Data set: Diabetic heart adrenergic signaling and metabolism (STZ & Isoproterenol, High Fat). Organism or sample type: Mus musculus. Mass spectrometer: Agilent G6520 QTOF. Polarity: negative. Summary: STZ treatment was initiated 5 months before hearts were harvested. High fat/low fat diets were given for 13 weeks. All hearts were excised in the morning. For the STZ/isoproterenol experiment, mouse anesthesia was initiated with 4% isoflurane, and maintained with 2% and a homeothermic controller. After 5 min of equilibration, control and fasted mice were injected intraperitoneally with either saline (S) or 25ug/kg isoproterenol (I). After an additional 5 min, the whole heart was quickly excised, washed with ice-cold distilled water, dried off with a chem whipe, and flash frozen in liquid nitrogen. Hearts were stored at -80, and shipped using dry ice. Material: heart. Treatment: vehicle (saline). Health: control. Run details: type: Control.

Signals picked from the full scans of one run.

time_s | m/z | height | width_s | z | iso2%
1079 | 407.271 | 2.8e3 | 224 | - | -
1079 | 290.899 | 7.8e2 | 4 | - | -
1080 | 174.950 | 1.1e3 | 42 | - | -
1080 | 132.928 | 7.9e2 | 14 | - | -
1081 | 217.079 | 7.9e2 | 5 | - | -
1082 | 461.262 | 2.0e3 | 76 | - | -
1084 | 282.243 | 9.2e2 | 40 | - | -
1086 | 214.909 | 1.9e3 | 66 | - | -
1086 | 156.939 | 1.1e3 | 12 | - | -
1086 | 959.954 | 1.1e3 | 17 | - | -
1086 | 581.353 | 8.4e2 | 128 | - | -
1086 | 217.078 | 8.0e2 | 10 | - | -
1087 | 194.907 | 1.7e3 | 19 | - | -
1087 | 197.801 | 8.1e2 | 15 | - | -
1088 | 176.040 | 8.2e2 | 35 | - | -
1089 | 116.955 | 1.2e3 | 5 | - | -
1090 | 229.076 | 2.1e3 | 38 | - | -
1090 | 239.028 | 8.8e2 | 16 | - | -
1092 | 274.874 | 9.6e2 | 42 | - | -
1094 | 304.051 | 1.1e3 | 7 | - | -
1094 | 463.022 | 8.4e2 | 15 | - | -
1095 | 503.258 | 1.0e3 | 6 | - | -
1096 | 325.015 | 1.4e3 | 39 | - | -
1096 | 156.940 | 1.1e3 | 58 | - | -
1096 | 304.055 | 8.0e2 | 17 | - | -
1097 | 447.051 | 1.6e3 | 12 | - | -
1098 | 252.048 | 1.7e3 | 8 | - | -
1098 | 245.107 | 9.7e2 | 23 | - | -
1098 | 463.027 | 9.1e2 | 10 | - | -
1099 | 134.889 | 8.5e2 | 4 | - | -
1099 | 435.271 | 8.2e2 | 29 | - | -
1099 | 272.080 | 7.9e2 | 11 | - | -
1102 | 116.953 | 1.4e3 | 33 | - | -
1103 | 210.925 | 2.7e3 | 146 | - | -
1104 | 345.083 | 1.1e3 | 27 | - | -
1104 | 177.031 | 1.1e3 | 6 | - | -
1104 | 274.048 | 7.9e2 | 11 | - | -
1105 | 320.068 | 1.9e3 | 21 | - | -
1105 | 366.878 | 9.5e2 | 65 | - | -
1106 | 364.880 | 1.7e3 | 88 | - | -
